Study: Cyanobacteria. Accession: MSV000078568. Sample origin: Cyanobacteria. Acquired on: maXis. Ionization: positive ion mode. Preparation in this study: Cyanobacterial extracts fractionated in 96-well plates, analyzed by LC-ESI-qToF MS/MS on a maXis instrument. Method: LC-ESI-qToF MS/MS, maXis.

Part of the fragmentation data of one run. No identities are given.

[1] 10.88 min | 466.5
125.9   31
128.3   33
159.0   35
227.0   109
230.9   30
242.3   46
271.3   35
275.2   30
277.2   38
464.5   21
466.2   35
466.3   41
466.4   30
466.5   999

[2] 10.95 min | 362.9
159.0   568
160.0   21
206.2   53
226.1   42
227.0   999
228.0   40
237.1   31
263.1   32
286.3   28
300.9   33
312.2   36
315.2   34
316.8   43
360.2   58
361.2   38
361.2   32
361.2   35
361.3   63
362.7   33
363.2   43
363.3   68
363.3   37

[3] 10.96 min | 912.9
159.0   57
227.0   229
301.2   57
310.3   64
352.8   57
367.5   54
438.5   54
441.3   61
442.3   71
492.6   57
494.6   999
495.6   228
583.9   57
585.5   58
755.6   62
773.9   69
808.0   60
847.9   64
867.7   65
896.7   60
909.6   107
909.6   71

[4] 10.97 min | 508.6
127.1   11
135.0   17
172.0   10
227.0   19
238.5   10
243.3   12
268.3   11
270.3   10
306.9   14
326.9   14
341.2   11
361.3   10
389.3   11
438.1   11
441.3   78
442.3   20
460.7   11
474.8   12
491.5   10
505.7   11
506.6   12
508.6   999

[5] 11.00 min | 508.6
204.1   19
208.9   26
227.0   23
256.3   39
270.3   20
284.3   27
306.9   39
322.9   19
347.9   19
372.2   20
382.3   21
441.3   65
442.3   30
443.4   19
462.5   24
471.1   20
498.9   23
505.3   19
506.3   28
506.6   56
508.6   999
508.8   23

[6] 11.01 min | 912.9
201.0   89
216.9   153
227.0   234
228.0   95
294.9   109
320.9   89
376.3   91
430.9   143
438.2   105
441.3   87
494.6   999
495.6   174
498.9   87
537.2   139
613.3   91
620.2   117
631.2   101
677.3   89
778.3   89
838.3   93
868.2   97
912.5   89

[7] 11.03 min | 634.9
82.8   92
101.1   59
159.0   249
160.0   76
227.0   999
239.0   59
294.9   68
294.9   81
320.9   68
345.1   64
362.9   307
402.3   64
430.9   308
431.2   71
432.9   81
434.2   61
436.9   79
438.4   61
476.3   102
498.9   109
632.5   71
634.9   81

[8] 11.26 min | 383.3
91.9   62
137.0   62
149.0   79
176.0   73
187.1   68
203.1   67
217.1   127
259.1   93
262.1   59
282.1   59
314.2   63
315.2   222
316.2   85
317.2   174
340.4   59
342.2   999
342.8   59
342.9   57
343.2   312
344.2   361
345.2   60
383.3   184

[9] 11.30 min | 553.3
137.1   57
159.0   67
208.9   56
227.0   48
249.6   57
255.3   49
282.3   50
403.3   55
441.2   77
441.3   46
442.2   140
494.9   55
497.3   999
498.3   510
499.3   102
507.6   87
518.9   56
550.6   209
551.5   398
551.6   114
553.5   102
553.6   48

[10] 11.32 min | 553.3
227.0   42
335.3   42
336.9   39
362.9   38
441.2   39
441.3   54
442.2   54
461.0   37
482.5   40
487.4   40
497.3   999
498.3   288
498.6   44
499.3   135
535.5   38
538.3   59
550.6   49
551.5   598
551.6   50
553.4   40
553.5   75
553.6   40

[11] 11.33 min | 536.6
172.1   94
227.0   86
252.9   76
254.3   90
284.3   180
284.3   98
301.2   98
312.3   102
319.8   74
338.3   76
352.8   80
397.8   94
403.0   72
441.3   90
453.5   74
492.5   90
519.5   68
521.6   100
533.3   78
536.3   86
536.6   999
536.6   809

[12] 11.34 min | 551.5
227.0   95
254.3   33
268.3   32
270.3   33
362.9   40
419.0   32
465.2   35
473.0   29
492.5   56
497.3   227
497.4   31
498.3   193
533.6   29
534.6   38
545.0   33
548.4   38
548.5   30
548.6   51
549.3   54
551.4   38
551.5   999
551.6   229

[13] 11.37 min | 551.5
159.0   70
201.0   58
227.0   71
227.3   66
256.3   71
270.3   76
301.4   81
412.9   60
414.2   58
441.2   58
442.3   106
492.5   56
497.3   212
497.4   71
498.3   78
548.6   53
548.8   76
549.5   61
551.1   70
551.4   78
551.5   999
551.6   156

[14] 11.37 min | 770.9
147.1   78
159.0   221
161.0   84
227.0   999
235.1   86
336.1   67
362.9   228
430.8   77
430.9   279
462.8   87
494.6   155
498.9   270
499.9   120
501.9   71
532.9   78
566.9   195
578.8   84
629.8   95
634.9   104
702.9   71
754.8   93
770.8   115

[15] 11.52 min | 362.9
89.6   34
91.0   53
94.8   50
131.2   41
159.0   761
160.0   46
161.0   34
219.9   43
227.0   999
228.0   139
252.9   35
294.9   36
323.0   36
327.2   35
360.2   79
360.3   50
361.1   43
361.2   54
361.2   72
361.3   48
363.2   40
363.2   49

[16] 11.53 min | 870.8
114.0   105
159.0   156
227.0   999
280.2   80
310.8   88
359.4   80
362.9   119
430.9   175
434.9   90
473.2   78
498.9   146
535.2   107
566.9   201
592.3   127
593.3   220
595.3   127
631.1   82
673.5   84
702.9   86
734.7   84
782.8   88
867.6   121

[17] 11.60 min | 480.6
227.0   94
240.3   60
242.3   77
243.9   57
254.3   76
256.3   110
268.3   59
274.7   56
276.9   73
282.3   59
362.9   70
439.1   49
441.3   92
441.3   59
442.3   86
464.5   100
478.5   53
480.5   999
480.9   63

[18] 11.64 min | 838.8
84.7   79
108.0   86
159.0   186
227.0   999
228.0   117
294.9   131
335.9   88
352.9   88
362.9   289
427.2   79
430.9   392
431.9   141
434.8   108
524.9   79
566.9   329
567.9   83
634.9   270
702.9   354
770.9   177
808.0   95
836.7   98
836.8   79

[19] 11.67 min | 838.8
86.5   99
159.0   322
201.1   88
227.0   999
228.0   124
229.0   90
242.9   105
259.0   81
284.8   77
317.3   79
362.9   82
430.9   212
431.0   79
494.6   96
566.9   360
634.9   197
702.9   242
703.9   92
704.9   82
746.7   79
770.9   101
771.8   107

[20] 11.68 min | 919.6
118.1   244
159.0   351
227.0   999
229.0   260
311.9   319
360.2   282
362.9   298
379.9   276
413.3   239
491.3   239
563.3   244
591.3   271
597.2   393
682.3   282
683.3   393
690.5   244
702.9   250
855.7   244
900.6   250
901.5   330
907.5   276
919.5   808

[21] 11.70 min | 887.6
159.0   45
227.0   107
362.9   53
531.2   116
532.2   60
536.2   48
548.2   50
549.2   142
550.3   55
559.2   116
560.2   67
591.3   590
592.3   223
593.3   97
594.3   43
608.3   124
609.3   268
610.3   70
827.5   72
869.6   65
885.5   66
887.6   999

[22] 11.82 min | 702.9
50.6   86
159.0   434
225.2   78
227.0   943
242.9   92
343.2   86
352.2   82
362.9   287
430.9   999
432.9   100
488.8   105
498.9   219
564.7   80
566.9   207
577.5   92
634.9   113
641.6   103
666.9   115
699.5   90
700.5   92
700.7   88
702.6   117

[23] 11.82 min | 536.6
108.0   100
228.0   76
228.2   70
270.3   72
284.3   316
301.2   76
303.0   85
305.2   76
310.3   85
326.3   76
331.1   70
354.4   78
369.1   76
370.9   74
389.4   89
471.4   79
471.8   78
478.5   72
492.6   95
493.6   93
536.6   999
536.6   789

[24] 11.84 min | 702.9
159.0   165
159.0   56
165.0   52
227.0   580
267.0   52
294.9   83
301.2   43
362.9   301
363.9   57
430.9   999
431.1   47
431.2   45
431.9   121
493.4   44
495.6   66
498.9   287
544.5   59
566.3   53
566.9   418
634.9   85
701.2   59
702.9   91

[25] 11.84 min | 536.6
159.0   60
200.9   65
227.0   85
230.9   70
234.9   78
254.3   62
262.9   88
267.8   62
284.3   77
284.3   93
334.9   64
389.9   67
405.2   67
438.5   60
453.8   60
471.8   83
505.3   64
533.3   65
533.8   65
536.6   999
536.6   884
536.7   65

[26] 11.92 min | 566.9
141.0   121
159.0   375
227.0   999
228.0   93
263.1   75
294.9   230
295.9   85
302.0   89
336.9   105
349.0   79
362.9   572
405.0   85
430.9   459
431.9   103
438.3   89
520.6   139
549.4   85
563.3   85
564.6   77
565.4   91
566.6   131
566.6   234

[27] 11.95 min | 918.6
227.0   811
362.9   624
409.1   479
430.9   999
456.8   531
459.2   572
487.2   510
498.9   708
503.2   437
533.3   697
549.2   458
559.2   479
562.3   531
566.9   437
589.3   645
591.3   624
622.3   614
734.7   468
790.0   749
828.8   489
916.8   500
918.6   739

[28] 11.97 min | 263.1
191.0   68
215.9   70
242.9   49
261.1   301
263.1   999
263.2   75
263.4   64

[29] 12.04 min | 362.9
53.3   32
62.6   39
79.4   31
144.9   31
159.0   774
160.0   34
161.0   31
226.0   41
227.0   999
228.0   55
229.0   48
230.0   37
286.3   33
294.9   33
319.2   39
360.2   30
360.3   67
361.1   45
361.3   34
362.7   30
363.2   49
363.3   66

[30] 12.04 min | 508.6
146.1   43
227.0   113
230.7   41
242.2   41
251.3   42
254.3   37
256.2   73
256.3   45
270.3   41
271.3   43
282.3   53
301.2   80
306.9   39
439.2   38
441.3   41
471.1   39
493.5   43
506.4   41
506.5   37
508.4   67
508.6   999
509.0   41

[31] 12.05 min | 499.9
92.0   44
108.6   43
146.1   67
159.0   78
174.1   38
204.1   41
227.0   999
228.0   120
229.0   38
294.9   86
318.3   41
320.9   40
362.9   110
363.9   56
430.9   53
434.9   38
460.5   40
496.5   39
496.6   309
496.6   40
497.3   46
497.6   100

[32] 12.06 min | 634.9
121.0   40
137.1   42
159.0   324
160.0   44
227.0   756
228.0   118
280.9   41
294.9   40
294.9   110
336.3   46
362.9   919
363.9   63
364.0   47
430.9   999
431.9   99
482.5   42
498.9   232
544.9   40
566.9   58
632.5   54
634.5   50
634.6   43

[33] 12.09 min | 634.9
142.1   44
159.0   256
184.9   39
227.0   815
294.9   57
362.9   999
363.9   71
364.9   50
430.9   579
431.9   90
432.9   60
451.5   38
494.6   43
498.9   144
566.9   124
569.4   67
599.3   35
632.2   41
632.5   43
634.7   38
634.9   95
635.0   56

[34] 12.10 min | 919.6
70.6   349
159.0   999
227.0   921
242.9   349
291.4   372
340.2   426
346.2   387
430.9   674
431.9   364
488.9   364
522.6   449
552.8   380
565.5   356
640.8   349
650.9   372
682.3   356
702.8   457
790.0   457
828.8   356
917.6   395
919.6   472
919.6   434

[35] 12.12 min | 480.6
116.1   65
228.3   107
230.9   68
237.1   64
242.3   61
268.3   68
282.3   52
283.3   59
286.3   59
301.2   72
344.9   55
362.9   53
371.2   53
413.3   52
415.0   55
439.1   71
441.3   40
442.3   70
477.4   52
478.3   61
480.4   61
480.5   999

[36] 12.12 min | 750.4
159.0   57
227.0   278
338.9   57
379.9   59
494.6   87
499.9   57
544.9   64
653.3   80
693.3   98
709.4   999
710.4   429
711.0   59
711.4   735
712.4   97
713.4   64
746.8   169
747.5   112
747.9   61
748.8   73
748.8   59
750.5   78
750.6   80

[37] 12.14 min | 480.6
141.0   77
156.2   84
159.0   74
184.9   61
203.1   74
226.3   61
226.9   72
228.2   61
232.1   74
242.3   72
270.3   57
277.2   81
282.3   62
436.2   61
442.3   77
456.1   71
464.2   67
477.3   64
477.5   57
478.5   62
478.5   57
480.5   999

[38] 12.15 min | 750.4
157.1   47
159.0   47
179.1   61
201.0   49
226.9   180
329.2   54
362.9   75
508.6   54
572.3   49
582.9   48
693.4   65
695.4   79
709.1   55
709.4   999
710.4   602
711.4   536
712.4   300
746.8   104
747.7   48
747.8   62
748.5   72
748.6   49

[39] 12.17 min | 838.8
91.0   73
159.0   135
174.9   65
200.9   70
227.0   999
228.0   69
242.9   68
265.3   92
294.9   221
362.9   158
367.1   65
430.9   447
552.7   75
566.9   420
567.9   94
592.9   66
634.9   144
702.9   242
703.9   82
770.8   96
838.6   65
838.9   79

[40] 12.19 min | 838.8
69.9   76
159.0   97
160.1   64
206.1   59
227.0   999
228.0   79
294.9   89
327.2   60
362.9   142
392.2   61
395.4   66
430.9   257
431.0   64
498.9   167
507.4   60
566.9   207
567.9   66
634.9   136
636.9   61
702.9   200
770.9   113
838.6   86

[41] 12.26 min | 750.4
227.0   39
298.9   23
685.4   27
686.4   21
693.3   52
694.4   28
695.3   26
709.4   999
710.4   459
711.4   563
712.4   290
713.4   39
747.9   26
750.4   32

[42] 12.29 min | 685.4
685.4   999

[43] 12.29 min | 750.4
653.3   25
685.4   93
686.4   44
693.4   62
694.4   37
709.4   999
710.1   22
710.4   466
711.4   548
712.4   196
713.4   83

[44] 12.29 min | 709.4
165.1   109
183.2   113
227.0   310
300.3   144
328.1   106
383.1   120
439.2   405
495.3   999
496.3   467
551.3   498
552.3   235
553.3   175
607.4   250
608.4   199
658.1   104
662.9   111
663.5   798
664.5   399
665.5   117
709.4   157
709.4   135
709.5   363

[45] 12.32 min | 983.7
105.1   89
149.1   104
226.9   99
227.3   84
262.6   89
319.2   167
319.2   218
321.1   84
323.1   89
323.2   89
366.9   86
407.0   87
436.3   106
651.2   89
684.3   86
685.4   108
686.4   149
707.5   327
727.5   95
728.5   160
983.7   999
983.9   110

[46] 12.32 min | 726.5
685.4   999
686.4   402
687.4   115

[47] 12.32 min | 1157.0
179.1   31
187.1   29
227.0   33
286.7   29
336.9   29
494.6   999
495.0   29
495.6   532
496.6   93
497.6   43
498.4   31
498.9   61
616.1   28
685.4   59
701.4   33
787.8   33
830.6   29
846.8   38
884.9   32
961.8   32
1132.1   28
1157.0   162

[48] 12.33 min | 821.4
156.1   86
157.1   108
158.1   86
159.0   126
161.1   126
162.1   87
163.1   71
216.9   83
227.0   207
230.9   73
300.9   74
362.9   86
430.9   83
500.9   74
549.5   126
634.9   73
685.4   999
686.4   494
687.4   245
751.5   91
786.5   79
821.7   83

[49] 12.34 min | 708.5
227.0   85
383.1   44
439.2   125
440.2   47
495.3   460
496.3   79
497.3   25
551.3   230
552.3   73
573.1   24
607.4   144
608.4   48
663.5   721
664.5   426
665.5   55
687.5   32
704.4   45
705.4   26
705.5   66
705.8   25
706.4   39
708.5   999

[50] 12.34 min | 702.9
159.0   479
209.1   105
227.0   999
227.9   95
247.1   110
346.3   94
362.9   434
363.9   189
402.9   110
418.2   101
430.9   891
431.9   367
439.2   127
495.3   127
498.9   376
551.3   107
566.9   243
607.4   105
663.4   103
663.4   144
699.6   142
700.6   123

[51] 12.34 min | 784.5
55.7   87
92.8   111
107.1   95
118.1   190
122.1   999
123.1   510
124.1   366
124.1   117
159.0   140
227.0   245
446.9   91
452.3   109
495.3   105
552.3   135
672.5   95
685.4   877
685.9   136
686.4   287
687.4   95
716.5   105
726.5   121
784.7   95

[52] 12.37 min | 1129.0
226.9   173
362.9   62
397.2   49
451.9   50
462.8   52
466.3   52
466.5   999
466.9   54
467.5   250
468.5   80
468.6   71
522.8   58
624.9   52
893.6   55
952.4   73
969.5   52
992.8   65
1050.3   56
1057.8   54
1082.7   53
1084.9   64
1129.0   100

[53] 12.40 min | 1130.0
159.0   60
181.1   76
227.0   184
362.9   146
421.9   72
430.9   125
464.9   60
466.3   60
466.5   999
466.7   60
467.5   304
468.5   123
488.9   71
522.6   98
566.9   63
685.4   69
890.7   71
907.9   61
964.3   66
965.8   83
1127.8   71
1130.0   110

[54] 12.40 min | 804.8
146.1   999
147.1   62
159.0   89
227.0   184
228.9   29
230.1   34
330.2   33
362.9   78
363.9   44
430.9   80
446.9   31
498.9   45
499.9   28
545.4   28
556.4   32
566.9   72
566.9   29
634.9   123
702.9   40
763.0   30
801.6   40
802.6   45

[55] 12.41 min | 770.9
108.1   129
112.1   50
159.0   160
226.5   46
227.0   999
362.9   500
363.9   62
366.9   50
430.9   499
431.9   127
432.9   83
494.3   60
498.9   782
499.9   124
500.9   79
500.9   49
566.9   342
567.9   82
634.9   199
635.9   47
702.9   194
770.9   54

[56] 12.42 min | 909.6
159.0   150
226.9   999
249.2   216
362.9   317
430.9   191
493.2   156
494.6   140
495.6   136
498.9   189
499.0   125
566.9   222
576.3   142
631.3   166
634.9   275
702.9   125
770.8   331
838.8   193
905.6   430
906.6   177
906.8   136
909.5   804
909.7   204

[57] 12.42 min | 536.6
95.1   91
107.0   76
137.1   73
198.0   68
257.3   63
263.3   83
285.3   71
285.3   63
288.5   63
298.9   65
318.8   68
323.2   75
326.9   66
336.9   65
345.0   63
351.4   75
489.8   63
494.5   65
533.3   70
534.4   80
534.6   129
536.6   999

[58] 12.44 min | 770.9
85.8   63
122.1   94
159.0   227
191.8   63
227.0   999
228.0   168
294.9   99
339.2   86
362.9   127
387.3   63
417.0   66
430.9   497
431.9   91
480.5   67
498.9   760
499.9   75
566.9   235
603.0   64
634.9   211
702.9   137
703.9   72
734.4   69

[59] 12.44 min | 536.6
135.0   61
159.0   58
205.1   63
227.0   51
238.3   57
240.3   75
258.3   64
284.3   64
311.3   67
336.8   57
336.8   78
336.9   77
402.0   61
435.2   55
489.8   64
493.5   61
493.6   57
532.8   63
533.5   52
533.8   57
534.6   93
536.6   999

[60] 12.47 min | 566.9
87.9   67
141.8   80
159.0   543
166.3   75
172.1   73
227.0   999
228.0   70
229.0   73
282.4   88
294.9   266
297.8   72
339.4   75
362.9   736
430.9   453
466.5   68
478.6   72
529.4   75
533.8   97
549.6   68
564.6   113
566.6   153
567.3   82

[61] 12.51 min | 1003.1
150.9   38
184.1   39
227.0   138
294.9   55
413.9   40
430.9   48
435.9   36
457.8   44
493.4   36
494.6   999
495.6   330
496.6   75
496.8   37
498.9   69
502.5   40
522.6   459
523.6   149
570.8   40
702.9   40
770.9   54
796.8   43
969.7   36
